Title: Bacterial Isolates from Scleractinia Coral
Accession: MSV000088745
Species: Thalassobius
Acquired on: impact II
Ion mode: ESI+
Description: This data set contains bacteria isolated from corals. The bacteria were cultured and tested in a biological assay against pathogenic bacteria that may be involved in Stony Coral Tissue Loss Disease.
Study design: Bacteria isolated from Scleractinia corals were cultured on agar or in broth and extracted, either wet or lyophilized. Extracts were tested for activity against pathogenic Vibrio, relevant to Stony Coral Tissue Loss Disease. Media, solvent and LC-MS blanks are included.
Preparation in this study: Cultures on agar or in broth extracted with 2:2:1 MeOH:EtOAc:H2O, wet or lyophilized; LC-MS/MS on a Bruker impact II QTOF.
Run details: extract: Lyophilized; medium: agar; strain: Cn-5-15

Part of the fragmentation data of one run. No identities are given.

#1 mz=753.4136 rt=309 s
86.0959 9
126.0554 8
211.1439 11
217.1193 5
308.1983 12
409.2444 6
753.4135 100

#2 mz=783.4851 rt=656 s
138.0219 12
156.0327 100
157.0356 4
392.2462 38

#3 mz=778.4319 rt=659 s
156.0325 56
331.1306 94
387.1928 100
392.2466 26

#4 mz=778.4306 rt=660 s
156.0327 33
331.1310 100
387.1929 100
392.2463 17

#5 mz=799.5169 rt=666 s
156.0322 100
394.2615 17
406.2608 21

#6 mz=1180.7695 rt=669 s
156.0325 100
394.2622 67
787.5166 11

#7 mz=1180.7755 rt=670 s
156.0324 100
394.2617 65
787.5152 11

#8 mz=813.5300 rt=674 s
138.0219 10
156.0326 100
157.0350 4
394.2622 22
420.2776 26

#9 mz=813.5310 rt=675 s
138.0219 10
156.0326 100
157.0352 4
394.2621 20
420.2777 24

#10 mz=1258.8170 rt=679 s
156.0325 100
420.2773 75
839.5455 15

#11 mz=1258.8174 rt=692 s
156.0325 100
158.0291 4
420.2779 81
839.5483 15

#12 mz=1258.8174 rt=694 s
156.0325 100
420.2777 74
839.5469 14

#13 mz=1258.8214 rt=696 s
156.0326 100
420.2778 80
839.5466 15

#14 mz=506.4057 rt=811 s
86.0966 4
104.1070 100
132.1022 18
506.4054 36

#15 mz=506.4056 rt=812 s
86.0962 3
104.1070 100
132.1020 15
506.4050 61

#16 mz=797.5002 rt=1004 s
97.1015 4
184.0742 36
287.2049 100
625.4861 30
797.5039 19

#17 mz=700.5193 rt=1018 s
138.0224 13
156.0330 40
402.2676 100
420.2777 4
700.5171 5

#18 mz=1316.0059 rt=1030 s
156.0327 100
158.0293 4
376.2515 82
392.2466 6
394.2619 99
420.2780 51
656.4897 4
658.5057 72
1316.0034 14

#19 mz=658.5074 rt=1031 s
138.0221 30
156.0329 100
157.0352 6
376.2517 61
377.2549 12
394.2620 34
395.2650 7
402.2672 4
420.2775 15
658.5063 18

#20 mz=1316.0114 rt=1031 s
156.0327 91
158.0293 4
376.2518 81
394.2621 100
402.2673 5
420.2776 48
656.4916 3
658.5057 73
1316.0059 12

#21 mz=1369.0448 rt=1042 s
156.0329 63
402.2681 58
420.2781 100
684.5235 48

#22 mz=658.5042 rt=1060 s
156.0325 100
376.2517 31
394.2622 20
658.5064 14

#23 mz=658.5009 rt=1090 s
156.0328 100
376.2522 30
394.2631 18
420.2783 8
658.5063 15

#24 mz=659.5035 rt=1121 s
70.0650 5
156.0327 100
236.1654 17
306.2073 36
323.2329 28
369.2400 6
376.2516 26
394.2631 14
420.2768 6
659.5005 42

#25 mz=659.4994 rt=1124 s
70.0646 5
156.0329 100
236.1652 18
254.1765 10
306.2072 38
323.2341 34
376.2526 31
394.2629 15
659.4994 54

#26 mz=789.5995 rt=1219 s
86.0960 4
124.9999 3
184.0733 100
218.1542 12
235.1813 10
281.1867 8
757.5726 5
786.5898 27
789.5988 8

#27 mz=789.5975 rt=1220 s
86.0964 4
184.0733 100
218.1537 12
235.1814 11
281.1856 8
757.5739 5
786.5901 27
789.5979 8

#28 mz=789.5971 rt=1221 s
86.0963 4
184.0735 100
218.1545 12
235.1810 11
281.1867 7
757.5717 4
786.5909 26
789.5978 8

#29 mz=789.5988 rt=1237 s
86.0960 4
184.0732 100
218.1541 19
235.1801 12
281.1854 9
757.5686 9
786.5887 27
789.5916 8

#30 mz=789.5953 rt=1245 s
86.0966 3
184.0736 100
218.1543 15
235.0972 15
757.5710 13
786.5917 29
789.5960 9

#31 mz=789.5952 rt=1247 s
86.0965 4
115.0861 4
184.0737 100
218.1544 13
235.0972 15
757.5704 11
786.5907 23

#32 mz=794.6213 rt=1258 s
95.0858 4
115.0871 5
121.1010 3
195.0037 9
197.0813 29
235.0971 100
603.5362 4
794.6187 16

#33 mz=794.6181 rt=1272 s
195.0036 6
197.0812 23
235.0966 100
794.6193 15

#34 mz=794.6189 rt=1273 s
81.0698 3
95.0854 3
195.0035 5
197.0812 24
235.0969 100
794.6200 13

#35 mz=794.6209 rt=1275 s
95.0850 4
195.0032 5
197.0807 22
235.0967 100
794.6190 13

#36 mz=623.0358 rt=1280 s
125.9921 16
289.9427 17
319.3131 10
331.9534 30
351.9593 23
393.9710 44
413.9773 31
455.9886 30
540.0060 83
623.0312 100

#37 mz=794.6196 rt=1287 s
195.0037 6
197.0816 19
235.0969 100
603.5363 3
794.6207 14

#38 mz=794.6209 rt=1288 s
95.0853 3
195.0031 6
197.0809 20
235.0967 100
794.6199 15

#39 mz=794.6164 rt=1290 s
195.0037 6
197.0811 20
235.0968 100
794.6200 14

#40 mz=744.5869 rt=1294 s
115.0863 100
184.0728 9
220.1694 93
238.1810 4
322.2365 7
405.3481 12
726.5755 10
729.5759 15
742.5688 9
744.5869 42
